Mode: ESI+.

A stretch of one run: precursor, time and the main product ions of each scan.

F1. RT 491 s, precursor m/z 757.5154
[89.0628,3]
[117.0952,5]
[133.0912,4]
[227.1449,3]
[233.1719,3]
[573.3983,3]
[599.4310,3]
[603.4172,3]
[661.4266,3]
[754.4949,4]
[754.5408,4]
[755.0529,3]
[755.5170,9]
[757.5197,100]

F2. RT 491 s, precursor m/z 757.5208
[117.0907,8]
[233.1776,4]
[259.2039,4]
[364.2444,4]
[427.3531,5]
[539.3917,4]
[613.0417,3]
[702.2090,4]
[753.5115,6]
[754.4849,4]
[755.0435,5]
[755.5364,15]
[755.6718,4]
[757.5189,100]

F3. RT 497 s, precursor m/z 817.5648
[117.0942,2]
[184.0729,14]
[227.1989,3]
[247.2090,3]
[367.2148,2]
[597.3429,2]
[813.1128,3]
[813.5718,5]
[813.6206,5]
[813.9146,2]
[814.5595,4]
[815.5451,3]
[815.7040,3]
[817.5671,100]

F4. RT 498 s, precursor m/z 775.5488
[115.0765,20]
[117.0905,53]
[175.1328,60]
[186.1233,42]
[215.1447,23]
[233.1777,46]
[244.1654,39]
[273.1865,43]
[741.5351,18]
[771.4893,19]
[771.5477,26]
[772.5225,39]
[773.5358,100]
[775.5555,51]

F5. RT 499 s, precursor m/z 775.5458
[81.0300,6]
[117.0898,15]
[157.1006,5]
[175.1304,24]
[186.1235,17]
[215.1441,14]
[233.1758,16]
[244.1669,8]
[273.1688,6]
[273.1913,5]
[302.2074,6]
[772.5472,9]
[773.5400,100]
[775.5498,16]

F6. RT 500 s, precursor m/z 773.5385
[115.0735,5]
[117.0919,13]
[157.1186,3]
[175.1323,8]
[186.1245,6]
[215.1473,12]
[233.1696,5]
[273.1867,5]
[737.5023,4]
[769.5768,3]
[770.4958,4]
[770.5364,7]
[771.5200,7]
[773.5374,100]

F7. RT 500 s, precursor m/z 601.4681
[119.0926,4]
[186.1253,4]
[225.1486,5]
[317.1836,3]
[345.2022,5]
[411.3694,4]
[562.5202,4]
[580.5292,4]
[587.3877,4]
[598.3682,4]
[598.4741,7]
[599.3375,7]
[599.4559,9]
[601.4640,100]

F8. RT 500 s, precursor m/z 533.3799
[89.0601,7]
[155.1008,4]
[163.1101,4]
[164.1062,3]
[204.0865,3]
[233.1547,4]
[253.2883,4]
[283.1691,5]
[297.3093,4]
[366.3191,4]
[530.4218,3]
[531.3500,9]
[531.4035,5]
[533.3807,100]

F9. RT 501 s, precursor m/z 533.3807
[119.0843,4]
[183.1981,5]
[223.1319,4]
[281.1807,5]
[282.2821,6]
[297.3149,7]
[320.1738,6]
[343.3260,5]
[399.3358,5]
[474.3453,5]
[530.3934,9]
[530.8800,5]
[531.3752,13]
[533.3789,100]

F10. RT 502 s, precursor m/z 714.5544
[157.1185,15]
[250.2548,25]
[262.2542,100]
[263.2566,27]
[280.2589,19]
[516.4792,33]
[518.4909,16]
[534.4848,31]
[535.4890,36]
[696.5419,66]
[697.5363,28]
[710.7260,18]
[711.5222,30]
[712.4800,31]

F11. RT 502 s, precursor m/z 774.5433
[99.0813,49]
[115.0734,39]
[117.0910,94]
[175.1314,100]
[185.1162,82]
[186.1231,68]
[244.1665,50]
[273.1819,45]
[291.2169,50]
[771.5145,92]
[771.5618,56]
[772.5195,44]
[773.0094,44]
[774.5401,97]

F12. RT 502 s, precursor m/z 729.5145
[101.0605,7]
[175.1385,3]
[199.1730,3]
[217.1116,3]
[233.1764,3]
[267.1527,2]
[311.2756,2]
[524.3669,3]
[708.5387,2]
[726.5095,2]
[727.5035,5]
[727.5437,4]
[727.9734,4]
[729.5134,100]

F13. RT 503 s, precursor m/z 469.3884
[123.0388,3]
[137.1001,3]
[193.1160,2]
[206.0287,2]
[215.0677,2]
[251.2509,3]
[354.3429,2]
[359.1119,3]
[406.1558,3]
[435.4146,2]
[451.3764,2]
[466.5320,41]
[467.5358,16]
[469.3861,100]

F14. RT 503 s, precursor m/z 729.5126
[101.0577,11]
[159.9982,4]
[175.1313,6]
[244.1634,3]
[268.1710,4]
[317.1284,3]
[427.2999,4]
[453.3350,5]
[726.4953,8]
[726.5612,3]
[727.4910,6]
[727.5318,12]
[727.9766,5]
[729.5130,100]

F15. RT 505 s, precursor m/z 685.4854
[108.0833,5]
[143.1053,4]
[221.0863,4]
[226.0627,4]
[267.1694,4]
[355.0748,6]
[356.0612,8]
[371.0941,6]
[429.0868,6]
[682.3950,4]
[682.4960,7]
[682.5306,5]
[683.4670,14]
[685.4829,100]

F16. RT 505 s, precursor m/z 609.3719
[108.0846,7]
[214.1453,6]
[267.1224,7]
[279.0569,16]
[285.1914,7]
[323.0846,15]
[329.2273,18]
[330.2351,9]
[373.2621,9]
[498.2473,7]
[606.4456,6]
[607.4018,13]
[607.4712,15]
[609.3741,100]

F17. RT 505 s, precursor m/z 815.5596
[81.0334,7]
[184.0683,32]
[217.1094,11]
[349.2043,7]
[351.2198,7]
[483.3739,6]
[545.3909,6]
[567.4644,6]
[811.5417,10]
[812.4803,10]
[813.0893,11]
[813.5723,23]
[813.6303,8]
[815.5638,100]

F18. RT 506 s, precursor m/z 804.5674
[81.0293,16]
[117.0893,100]
[175.1322,58]
[186.1186,39]
[215.1421,61]
[233.1732,21]
[273.1870,18]
[302.2085,32]
[331.2262,17]
[767.5654,16]
[800.5473,25]
[801.5562,48]
[802.5707,30]
[804.5591,46]

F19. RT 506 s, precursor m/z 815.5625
[97.0665,5]
[159.1197,3]
[166.1381,3]
[184.0720,18]
[445.2794,3]
[685.9041,3]
[811.5226,4]
[812.5297,3]
[812.8773,4]
[813.0909,3]
[813.4432,5]
[813.5870,16]
[814.0432,3]
[815.5630,100]

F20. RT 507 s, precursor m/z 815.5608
[117.0900,5]
[133.0858,3]
[183.1006,2]
[184.0721,10]
[195.1682,2]
[233.1751,3]
[255.1528,2]
[291.2133,2]
[765.7350,2]
[811.5536,3]
[812.5982,6]
[813.0729,3]
[813.6004,10]
[815.5641,100]

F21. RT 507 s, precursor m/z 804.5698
[108.0838,13]
[117.0907,100]
[118.0934,13]
[175.1312,41]
[186.1250,67]
[215.1430,31]
[233.1722,19]
[234.1774,16]
[244.1661,40]
[273.1847,20]
[636.4584,13]
[801.5186,29]
[802.5710,23]
[804.5625,14]

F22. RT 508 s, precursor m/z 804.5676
[99.0792,24]
[117.0902,100]
[175.1305,53]
[186.1236,64]
[215.1445,38]
[233.1733,84]
[244.1642,67]
[273.1859,38]
[302.2039,25]
[505.3401,24]
[737.5123,24]
[767.5530,29]
[801.5486,67]
[802.5638,26]

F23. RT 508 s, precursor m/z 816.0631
[99.0796,2]
[184.0719,12]
[233.1744,2]
[335.2274,2]
[449.2150,2]
[485.2993,3]
[545.3737,2]
[812.5829,4]
[813.0811,3]
[813.3151,2]
[813.4999,3]
[813.5838,12]
[814.5603,9]
[816.0596,100]

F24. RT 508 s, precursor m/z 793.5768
[87.0416,17]
[99.0772,18]
[115.0721,13]
[117.0899,100]
[137.1066,14]
[146.1112,13]
[175.1327,83]
[176.1358,15]
[204.1656,15]
[233.1779,35]
[291.2156,28]
[605.4201,14]
[789.5401,14]
[791.5498,15]

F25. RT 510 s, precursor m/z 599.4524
[243.2027,9]
[260.2463,8]
[280.2535,10]
[296.8697,10]
[357.8933,8]
[393.3371,8]
[411.3615,12]
[437.3278,10]
[561.2193,10]
[596.3802,9]
[596.4205,23]
[597.4345,11]
[597.4675,17]
[599.4507,100]

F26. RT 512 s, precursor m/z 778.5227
[99.0783,13]
[117.0922,26]
[157.1186,14]
[175.1341,16]
[247.8250,12]
[380.2469,13]
[409.2656,14]
[496.3265,14]
[525.3571,15]
[737.4960,14]
[775.5386,17]
[775.5868,29]
[776.5497,34]
[778.5257,100]

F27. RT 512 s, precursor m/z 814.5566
[117.0926,18]
[175.1346,10]
[179.1167,9]
[184.0737,50]
[196.1590,11]
[233.1750,26]
[276.2936,9]
[318.2322,9]
[501.3756,10]
[810.5643,10]
[811.5513,13]
[811.6006,20]
[812.5866,23]
[814.5499,100]

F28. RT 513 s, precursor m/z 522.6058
[102.0630,49]
[153.0711,37]
[188.0880,37]
[227.1274,38]
[257.2479,43]
[270.3087,46]
[279.1866,38]
[284.0262,43]
[327.2142,53]
[343.1732,38]
[365.1671,100]
[409.1981,57]
[507.4138,38]
[520.3149,49]

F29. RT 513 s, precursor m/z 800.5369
[117.0902,29]
[157.1153,17]
[175.1332,28]
[215.1467,34]
[243.1586,24]
[244.1660,18]
[301.2001,16]
[621.4109,24]
[797.5268,30]
[797.5716,34]
[798.2227,42]
[798.5450,60]
[798.8886,38]
[800.5334,100]

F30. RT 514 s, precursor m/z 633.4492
[108.1284,13]
[117.0956,15]
[143.1049,8]
[173.0729,8]
[215.1392,8]
[233.1765,11]
[317.1742,9]
[413.3746,9]
[479.2952,8]
[595.3254,9]
[629.9032,8]
[631.3508,34]
[631.4107,32]
[633.4545,100]

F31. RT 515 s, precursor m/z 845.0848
[117.0914,15]
[385.2870,7]
[551.4147,9]
[588.4503,6]
[643.4225,6]
[737.4913,7]
[841.4677,8]
[841.5842,25]
[841.8860,8]
[842.1265,9]
[842.5968,21]
[843.1271,9]
[843.5812,19]
[845.0828,100]

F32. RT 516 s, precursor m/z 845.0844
[117.0924,5]
[137.1061,4]
[149.1376,4]
[175.1332,4]
[224.1710,3]
[291.2209,5]
[660.4646,3]
[841.5646,5]
[842.0536,4]
[842.1053,8]
[842.5955,7]
[842.7243,4]
[843.1091,5]
[845.0838,100]

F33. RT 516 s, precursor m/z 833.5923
[81.0308,18]
[117.0914,100]
[175.1327,41]
[176.1340,16]
[186.1264,45]
[215.1481,17]
[233.1748,61]
[244.1660,41]
[291.2180,25]
[302.2112,19]
[389.2618,20]
[831.4948,18]
[831.5371,30]
[831.6110,32]

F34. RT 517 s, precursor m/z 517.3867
[177.0885,8]
[197.0706,5]
[233.0624,7]
[233.1158,29]
[234.1208,10]
[235.1294,9]
[274.1860,6]
[280.2325,5]
[309.2441,5]
[329.2297,5]
[409.1851,6]
[515.3484,10]
[515.4476,6]
[517.3839,100]

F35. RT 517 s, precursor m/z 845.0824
[117.0892,11]
[184.0671,3]
[273.1863,4]
[389.2484,3]
[728.5016,3]
[841.5417,6]
[841.5915,5]
[842.1029,6]
[842.6085,8]
[842.6575,4]
[843.1238,4]
[843.3898,3]
[843.5709,31]
[845.0800,100]

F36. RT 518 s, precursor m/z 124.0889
[83.0596,2]
[124.0868,100]

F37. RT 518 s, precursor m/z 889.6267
[217.1241,3]
[227.2002,3]
[269.7059,2]
[302.1930,3]
[320.8777,2]
[808.5481,2]
[832.5740,5]
[885.6448,4]
[885.6973,3]
[886.5946,3]
[887.1033,2]
[887.5616,8]
[887.6168,3]
[889.6234,100]

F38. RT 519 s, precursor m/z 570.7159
[137.0542,10]
[186.1240,13]
[225.1136,11]
[252.2643,12]
[261.1364,11]
[265.1491,11]
[293.1971,10]
[368.1700,10]
[411.3683,19]
[412.3679,20]
[455.3080,11]
[567.4106,16]
[568.5184,13]
[570.7120,100]

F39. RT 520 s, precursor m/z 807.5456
[115.0783,9]
[167.1047,9]
[175.1284,13]
[211.0988,11]
[583.3916,11]
[769.5879,12]
[803.5677,16]
[803.6051,15]
[804.5550,22]
[805.0723,9]
[805.4930,8]
[805.5485,13]
[805.5848,22]
[807.5430,100]

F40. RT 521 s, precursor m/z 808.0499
[87.0426,11]
[115.0755,12]
[117.0885,18]
[175.1350,11]
[233.1751,18]
[505.3274,10]
[554.8724,13]
[749.1774,10]
[768.0205,10]
[804.0772,10]
[804.5649,13]
[805.5179,21]
[805.6002,12]
[808.0410,100]

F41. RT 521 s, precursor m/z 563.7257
[127.1485,15]
[229.1441,11]
[247.1559,11]
[279.0533,13]
[282.2783,14]
[285.2036,26]
[286.2003,12]
[291.1194,11]
[311.2100,11]
[311.3123,11]
[409.2697,14]
[429.7892,13]
[453.2304,12]
[561.4032,100]

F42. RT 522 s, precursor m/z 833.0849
[101.0944,21]
[117.0895,77]
[157.1214,38]
[175.1354,26]
[186.1257,33]
[214.1354,31]
[215.1441,41]
[233.1743,22]
[244.1688,66]
[389.2469,20]
[829.5603,100]
[830.0524,61]
[830.5525,24]
[831.5684,41]

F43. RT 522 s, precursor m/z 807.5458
[115.0747,39]
[117.0892,25]
[175.1351,16]
[195.1488,15]
[349.7559,14]
[383.2408,15]
[401.2185,11]
[447.2959,17]
[634.4359,15]
[639.4467,14]
[803.5843,22]
[804.5635,19]
[805.5447,29]
[807.5394,100]

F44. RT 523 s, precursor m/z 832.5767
[117.0944,12]
[175.1338,25]
[214.1366,16]
[215.1450,26]
[244.1654,12]
[291.2138,21]
[331.2278,14]
[807.0393,12]
[828.5813,12]
[829.5547,100]
[830.0588,81]
[830.5535,36]
[831.0659,23]
[832.5684,33]

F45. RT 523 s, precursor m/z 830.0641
[117.0901,37]
[137.1076,23]
[186.1245,17]
[215.1455,23]
[263.2030,20]
[267.1942,19]
[272.1814,17]
[273.1872,25]
[331.2396,24]
[332.2318,16]
[827.0777,20]
[827.5857,51]
[828.5569,42]
[830.0613,100]

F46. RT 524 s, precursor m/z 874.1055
[103.0752,16]
[119.0969,16]
[137.1149,16]
[461.3027,17]
[525.8606,18]
[543.3091,13]
[817.8751,16]
[869.9138,16]
[870.5989,19]
[871.5876,30]
[871.6450,18]
[872.1309,14]
[872.5941,35]
[874.1058,100]

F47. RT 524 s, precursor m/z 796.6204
[101.0582,15]
[115.0780,10]
[117.0914,16]
[157.1238,10]
[219.1576,11]
[227.1999,100]
[228.2051,18]
[447.3075,12]
[553.3542,12]
[601.3804,10]
[707.6794,12]
[793.5386,15]
[794.5617,13]
[796.6161,65]

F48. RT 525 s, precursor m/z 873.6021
[117.0868,10]
[233.1782,11]
[273.1773,8]
[349.2079,7]
[447.2973,8]
[649.4456,9]
[704.4017,7]
[817.9048,8]
[869.5844,7]
[870.6177,10]
[871.1121,10]
[871.5103,15]
[871.6121,13]
[873.6038,100]

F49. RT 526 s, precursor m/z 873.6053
[127.0380,4]
[331.2306,5]
[354.1810,5]
[385.2265,6]
[395.2136,4]
[465.2436,4]
[613.3619,4]
[869.3383,4]
[869.6179,8]
[870.5344,4]
[871.5517,5]
[871.6018,5]
[871.6566,6]
[873.6028,100]

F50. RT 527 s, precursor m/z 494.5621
[98.9837,2]
[133.0651,1]
[135.0798,1]
[151.1590,1]
[243.1325,1]
[254.8910,1]
[270.3159,3]
[279.1361,1]
[325.1795,1]
[364.9636,1]
[381.8032,1]
[387.2529,1]
[415.3069,1]
[494.5658,100]

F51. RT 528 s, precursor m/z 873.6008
[115.0720,2]
[117.0907,3]
[165.0982,2]
[253.1559,2]
[277.1863,2]
[411.2954,2]
[579.3992,2]
[728.5173,2]
[869.6211,4]
[870.6078,2]
[870.7455,2]
[871.1282,6]
[871.6152,12]
[873.6030,100]

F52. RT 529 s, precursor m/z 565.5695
[115.0734,10]
[117.0901,26]
[166.1258,12]
[282.2467,12]
[282.2764,58]
[283.2812,26]
[299.3051,11]
[309.3312,22]
[310.3118,91]
[311.3156,20]
[329.2278,10]
[365.1736,10]
[562.4137,11]
[565.5641,100]

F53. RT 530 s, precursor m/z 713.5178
[117.0901,3]
[166.1282,1]
[274.1778,1]
[366.4219,1]
[395.2636,1]
[395.3813,2]
[431.2902,2]
[630.4522,1]
[710.5062,1]
[710.5966,2]
[711.2301,2]
[711.4857,3]
[711.5707,2]
[713.5177,100]

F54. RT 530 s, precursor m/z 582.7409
[81.0310,9]
[117.0916,18]
[175.1329,8]
[177.1137,7]
[186.1269,13]
[215.1436,11]
[233.1706,9]
[247.8279,12]
[380.2440,9]
[411.3614,100]
[412.3741,23]
[413.9728,8]
[438.7987,11]
[558.0200,11]

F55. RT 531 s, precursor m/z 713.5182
[99.0663,2]
[101.0568,2]
[117.0933,3]
[267.1787,2]
[423.0286,2]
[561.4094,2]
[625.9104,2]
[678.0172,3]
[710.4774,3]
[710.9584,3]
[711.3307,3]
[711.4911,3]
[711.5374,6]
[713.5163,100]

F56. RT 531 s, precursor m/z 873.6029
[170.9712,3]
[175.1386,2]
[262.1932,2]
[292.1916,3]
[295.1951,2]
[351.2291,3]
[738.5083,4]
[818.0182,3]
[869.5934,4]
[870.6132,3]
[871.1230,6]
[871.6154,7]
[872.0968,6]
[873.6002,100]

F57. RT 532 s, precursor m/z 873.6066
[167.1749,3]
[253.8300,3]
[305.8719,3]
[379.1984,4]
[627.4687,3]
[708.4650,3]
[844.9396,3]
[869.6067,3]
[869.6683,3]
[870.6347,5]
[871.1136,5]
[871.5692,6]
[871.6216,10]
[873.6003,100]

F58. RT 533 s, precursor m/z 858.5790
[87.0431,13]
[115.0719,13]
[244.1669,17]
[273.1859,13]
[418.2910,12]
[431.2719,13]
[447.2751,11]
[487.9050,11]
[503.3144,14]
[853.5626,12]
[855.6212,17]
[856.5956,13]
[856.9139,12]
[858.5785,100]

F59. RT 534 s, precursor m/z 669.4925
[117.0900,8]
[175.1346,11]
[195.1456,6]
[230.0904,6]
[306.1611,6]
[347.2200,6]
[503.3140,6]
[518.3133,6]
[654.0621,6]
[666.4552,10]
[666.7106,10]
[667.4470,12]
[667.5173,8]
[669.4949,100]

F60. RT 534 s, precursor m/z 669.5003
[108.0846,79]
[115.0738,28]
[117.0896,35]
[280.2068,29]
[309.1672,30]
[379.2569,34]
[496.3225,30]
[568.7244,28]
[613.3908,27]
[631.4334,29]
[666.4663,100]
[666.7111,60]
[667.2902,46]
[667.4888,30]

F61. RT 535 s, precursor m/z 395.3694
[81.0682,11]
[85.1002,12]
[111.1151,17]
[119.0843,10]
[133.1103,11]
[137.0984,12]
[145.1015,38]
[159.1156,15]
[198.0480,8]
[199.1490,11]
[241.2069,8]
[275.2711,8]
[393.2198,29]
[395.3643,100]

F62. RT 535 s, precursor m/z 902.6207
[109.0986,8]
[311.7645,12]
[322.2285,10]
[389.2880,10]
[447.2992,9]
[730.3263,9]
[797.3150,9]
[898.6198,11]
[899.6086,18]
[900.1479,11]
[900.2965,16]
[900.6538,20]
[900.7297,13]
[902.6244,100]

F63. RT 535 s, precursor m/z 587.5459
[99.0798,8]
[117.0875,9]
[146.1142,6]
[175.1344,15]
[267.9482,6]
[329.1972,6]
[351.9603,11]
[411.3615,9]
[475.9632,6]
[557.9832,10]
[558.0156,14]
[559.0275,6]
[585.4435,8]
[587.5493,100]

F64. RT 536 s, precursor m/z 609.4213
[85.1003,21]
[146.1134,21]
[165.0673,21]
[175.1339,24]
[193.1031,22]
[285.2038,24]
[308.1873,21]
[329.2306,100]
[409.1949,36]
[410.1912,24]
[458.2956,22]
[606.4142,27]
[607.3083,22]
[607.4356,21]

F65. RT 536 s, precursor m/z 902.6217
[129.0546,6]
[173.1272,8]
[186.1159,7]
[273.1799,9]
[284.2232,8]
[302.2009,8]
[687.4832,6]
[692.9614,7]
[899.1520,9]
[899.6535,12]
[900.1118,7]
[900.6339,23]
[900.9415,8]
[902.6208,100]

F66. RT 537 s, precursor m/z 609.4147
[117.0895,13]
[259.1269,7]
[279.0573,13]
[285.2021,8]
[329.2162,15]
[365.1938,7]
[409.1913,11]
[569.6534,7]
[606.4238,8]
[607.3423,8]
[607.3957,7]
[607.4399,17]
[607.4894,7]
[609.4114,100]

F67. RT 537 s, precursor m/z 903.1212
[117.0925,9]
[175.1376,9]
[204.1522,4]
[231.1589,5]
[233.1837,7]
[244.1599,5]
[375.2527,5]
[851.5679,5]
[899.6303,13]
[900.1494,13]
[900.6326,5]
[900.6793,7]
[901.6134,35]
[903.1294,100]

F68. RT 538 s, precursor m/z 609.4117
[99.0796,5]
[108.0872,8]
[185.1188,5]
[240.8819,4]
[279.0538,8]
[285.2034,10]
[329.2267,20]
[373.2653,4]
[600.2740,4]
[606.4171,6]
[607.3520,7]
[607.4067,11]
[607.5271,5]
[609.4038,100]

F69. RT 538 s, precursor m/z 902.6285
[117.0911,3]
[233.1864,3]
[259.8380,4]
[347.2181,3]
[371.2673,3]
[375.3103,3]
[563.4132,3]
[896.0954,3]
[899.0019,3]
[899.5817,5]
[899.6464,6]
[900.1289,5]
[900.6324,8]
[902.6224,100]

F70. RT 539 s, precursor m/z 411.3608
[111.1143,6]
[129.9985,5]
[131.0911,6]
[132.0882,8]
[134.0375,6]
[152.0420,5]
[171.1871,5]
[187.0364,9]
[210.1325,6]
[300.1745,6]
[392.3469,6]
[393.3564,6]
[409.2450,12]
[411.3653,100]

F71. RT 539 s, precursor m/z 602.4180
[81.0315,7]
[117.0904,11]
[175.1154,7]
[186.1171,12]
[215.1442,18]
[317.1754,11]
[409.2802,6]
[411.3602,100]
[412.3645,46]
[413.3640,8]
[447.2881,6]
[505.3365,6]
[588.5356,6]
[600.0723,6]

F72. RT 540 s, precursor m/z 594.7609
[81.0280,5]
[108.0852,10]
[117.0909,26]
[133.0854,5]
[137.1058,6]
[157.1042,8]
[166.1234,5]
[175.1375,11]
[196.1420,6]
[215.1437,6]
[244.1638,11]
[411.3602,100]
[412.3670,8]
[575.5071,5]

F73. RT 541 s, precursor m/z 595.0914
[81.0328,12]
[108.0855,18]
[117.0916,23]
[147.1159,5]
[157.1016,17]
[166.1372,7]
[175.1322,14]
[186.1242,5]
[233.1761,10]
[310.3202,5]
[331.1970,5]
[389.2445,9]
[411.3629,100]
[412.3531,6]

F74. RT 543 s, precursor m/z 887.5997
[163.0754,12]
[215.1447,33]
[233.1762,17]
[272.1827,16]
[322.2122,19]
[331.2282,19]
[519.8235,14]
[795.5034,13]
[865.1087,19]
[883.6818,14]
[885.6053,17]
[885.6633,14]
[886.0792,14]
[887.6053,100]

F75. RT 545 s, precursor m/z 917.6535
[79.0648,5]
[123.0357,7]
[185.0793,5]
[187.1147,6]
[227.2070,5]
[245.1697,5]
[295.1946,5]
[471.3606,5]
[565.9566,7]
[789.9857,10]
[913.6595,6]
[915.6644,7]
[916.1215,6]
[917.6557,100]

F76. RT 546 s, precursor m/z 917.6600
[117.0904,38]
[175.1351,14]
[186.1209,18]
[225.9868,15]
[412.9950,13]
[560.0226,13]
[677.9804,21]
[789.9883,15]
[850.1304,13]
[913.6682,14]
[914.9229,17]
[915.6194,33]
[915.7083,13]
[917.6506,100]

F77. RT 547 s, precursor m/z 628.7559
[108.0778,10]
[117.0678,10]
[117.0872,33]
[258.2617,10]
[313.2766,15]
[319.1867,11]
[505.3274,9]
[561.3591,9]
[619.7998,9]
[625.0340,25]
[625.3264,9]
[626.3121,10]
[627.1093,10]
[628.7558,100]

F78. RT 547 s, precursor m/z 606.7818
[81.0697,33]
[175.1348,44]
[204.1560,48]
[267.1764,42]
[285.2006,55]
[319.1892,59]
[320.1978,62]
[329.2288,97]
[335.1200,35]
[409.1854,35]
[603.3780,54]
[603.4587,100]
[604.0898,42]
[604.4615,47]

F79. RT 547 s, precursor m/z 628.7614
[87.0457,6]
[117.0845,7]
[130.0273,7]
[185.1202,6]
[190.9052,8]
[224.1606,7]
[233.1754,16]
[371.2481,8]
[517.9482,7]
[566.1005,6]
[625.0345,6]
[625.4299,8]
[627.0918,6]
[628.7542,100]

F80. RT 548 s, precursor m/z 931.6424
[175.1322,9]
[177.1118,7]
[197.0775,7]
[245.1548,8]
[351.7487,7]
[437.2850,7]
[621.3026,11]
[809.9069,8]
[817.9017,11]
[927.6487,11]
[928.1631,7]
[929.6255,14]
[929.9637,18]
[931.6459,100]

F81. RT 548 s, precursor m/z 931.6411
[117.0898,9]
[233.1757,7]
[259.2111,6]
[509.8628,6]
[640.4551,5]
[643.4348,6]
[645.4357,5]
[712.5284,5]
[786.5321,7]
[880.9294,7]
[924.7733,5]
[929.1580,18]
[929.6480,20]
[931.6434,100]

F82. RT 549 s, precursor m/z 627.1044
[101.0767,6]
[225.9335,4]
[227.9304,5]
[229.9176,4]
[246.9186,5]
[289.9424,4]
[331.9578,6]
[541.0032,5]
[542.0059,6]
[560.0208,6]
[623.0312,16]
[623.4566,6]
[624.0331,100]
[625.0413,13]

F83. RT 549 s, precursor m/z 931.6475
[203.0593,6]
[233.1682,6]
[247.8322,7]
[265.0100,6]
[441.3403,6]
[760.0741,6]
[890.6607,7]
[927.6304,6]
[928.1489,11]
[928.6257,9]
[929.1171,9]
[929.2294,8]
[929.6636,16]
[931.6459,100]

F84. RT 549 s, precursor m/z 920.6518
[117.0930,76]
[233.1759,100]
[264.1824,34]
[301.1994,55]
[311.1880,36]
[677.9794,36]
[789.9767,49]
[791.0300,33]
[866.9254,33]
[916.6367,65]
[917.1359,97]
[917.6227,54]
[918.6353,37]
[918.9541,48]

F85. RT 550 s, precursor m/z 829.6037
[75.0429,3]
[117.0911,5]
[201.1425,3]
[204.1564,3]
[233.1765,3]
[299.2677,4]
[309.1917,4]
[373.2257,3]
[455.3094,4]
[475.2942,3]
[554.8829,3]
[826.5605,5]
[826.6526,3]
[829.6018,100]

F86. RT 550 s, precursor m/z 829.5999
[101.0956,2]
[117.0901,4]
[175.1320,2]
[233.1708,3]
[368.2752,2]
[414.2993,2]
[601.4142,2]
[825.5941,3]
[825.6613,2]
[826.3610,2]
[826.5324,2]
[827.6087,2]
[827.6501,2]
[829.6058,100]

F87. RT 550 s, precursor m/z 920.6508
[115.0769,69]
[117.0913,97]
[175.1314,47]
[186.1242,55]
[215.1476,54]
[233.1736,82]
[273.1844,62]
[301.1972,47]
[303.2112,43]
[445.2731,56]
[677.9872,50]
[916.6396,62]
[917.1299,73]
[917.6250,100]

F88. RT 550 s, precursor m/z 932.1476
[81.0311,5]
[117.0973,5]
[157.1038,5]
[329.1917,5]
[611.4218,5]
[852.0934,5]
[853.6032,4]
[927.6926,4]
[928.3212,4]
[929.6391,5]
[929.6828,4]
[929.9643,7]
[930.6373,37]
[932.1480,100]

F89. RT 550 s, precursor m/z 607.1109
[99.0797,22]
[108.0865,83]
[115.0749,24]
[117.0903,49]
[118.0915,26]
[137.1050,61]
[175.1299,51]
[233.1779,48]
[279.0591,51]
[323.0941,26]
[329.2306,93]
[603.9526,28]
[604.4657,24]
[605.4221,100]

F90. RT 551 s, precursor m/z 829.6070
[103.0745,3]
[149.0982,3]
[175.1307,4]
[196.1134,3]
[253.1926,3]
[331.2144,4]
[389.2472,3]
[438.2889,6]
[683.4891,3]
[825.5646,4]
[825.6555,6]
[827.5612,6]
[827.6246,4]
[829.6008,100]

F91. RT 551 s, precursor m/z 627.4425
[248.9107,6]
[274.9229,5]
[324.8818,5]
[332.2101,5]
[343.8930,5]
[413.9767,5]
[415.9790,5]
[503.3407,5]
[542.0130,8]
[622.0283,5]
[623.0312,8]
[624.0336,100]
[625.0314,20]
[625.3396,5]
